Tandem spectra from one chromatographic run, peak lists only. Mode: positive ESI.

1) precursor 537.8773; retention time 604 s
|Mass|RA (%)|
|:---|:---|
|102.069|17|
|133.086|49|
|135.098|20|
|144.076|43|
|155.093|18|
|166.088|16|
|177.112|100|
|188.103|36|
|210.114|19|
|221.142|37|
|289.162|29|
|331.174|20|
|333.192|17|
|377.216|22|
|525.287|26|
|526.298|17|

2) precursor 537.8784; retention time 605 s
|Mass|RA (%)|
|:---|:---|
|133.084|100|
|144.078|39|
|166.090|47|
|177.113|43|
|210.119|20|
|221.138|28|
|255.233|21|
|289.162|25|
|525.288|31|

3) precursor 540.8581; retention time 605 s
|Mass|RA (%)|
|:---|:---|
|133.087|7|
|144.077|8|
|166.083|7|
|177.111|10|
|289.162|5|
|525.293|5|
|539.346|18|
|540.859|100|

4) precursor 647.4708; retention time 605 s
|Mass|RA (%)|
|:---|:---|
|645.451|11|
|647.472|100|

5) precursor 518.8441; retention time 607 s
|Mass|RA (%)|
|:---|:---|
|133.086|6|
|144.078|13|
|166.090|7|
|177.111|10|
|283.264|7|
|515.391|18|
|516.395|90|
|518.844|100|

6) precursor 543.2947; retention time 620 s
|Mass|RA (%)|
|:---|:---|
|142.939|9|
|283.262|13|
|423.345|15|
|463.340|7|
|543.295|100|

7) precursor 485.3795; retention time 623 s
|Mass|RA (%)|
|:---|:---|
|485.382|100|

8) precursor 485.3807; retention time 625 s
|Mass|RA (%)|
|:---|:---|
|485.380|100|

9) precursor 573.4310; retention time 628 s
|Mass|RA (%)|
|:---|:---|
|573.433|100|

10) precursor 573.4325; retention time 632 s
|Mass|RA (%)|
|:---|:---|
|283.263|3|
|573.434|100|

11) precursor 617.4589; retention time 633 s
|Mass|RA (%)|
|:---|:---|
|615.438|11|
|617.459|100|

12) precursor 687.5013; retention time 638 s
|Mass|RA (%)|
|:---|:---|
|687.503|100|

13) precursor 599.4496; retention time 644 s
|Mass|RA (%)|
|:---|:---|
|597.379|5|
|599.449|100|

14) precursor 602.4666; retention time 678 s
|Mass|RA (%)|
|:---|:---|
|601.464|100|
|602.468|35|

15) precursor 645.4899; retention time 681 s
|Mass|RA (%)|
|:---|:---|
|643.471|6|
|645.490|100|

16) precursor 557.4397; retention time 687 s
|Mass|RA (%)|
|:---|:---|
|555.417|1|
|557.440|100|

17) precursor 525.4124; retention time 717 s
|Mass|RA (%)|
|:---|:---|
|522.594|3|
|525.412|100|

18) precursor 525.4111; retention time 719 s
|Mass|RA (%)|
|:---|:---|
|522.596|4|
|523.608|4|
|525.412|100|

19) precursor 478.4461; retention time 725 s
|Mass|RA (%)|
|:---|:---|
|171.136|100|
|172.140|18|

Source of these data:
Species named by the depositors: Homo sapiens
Acquired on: maXis
Health: asthma
Material: child mattress dust
Project: Mattress Dust
Keywords: asthma
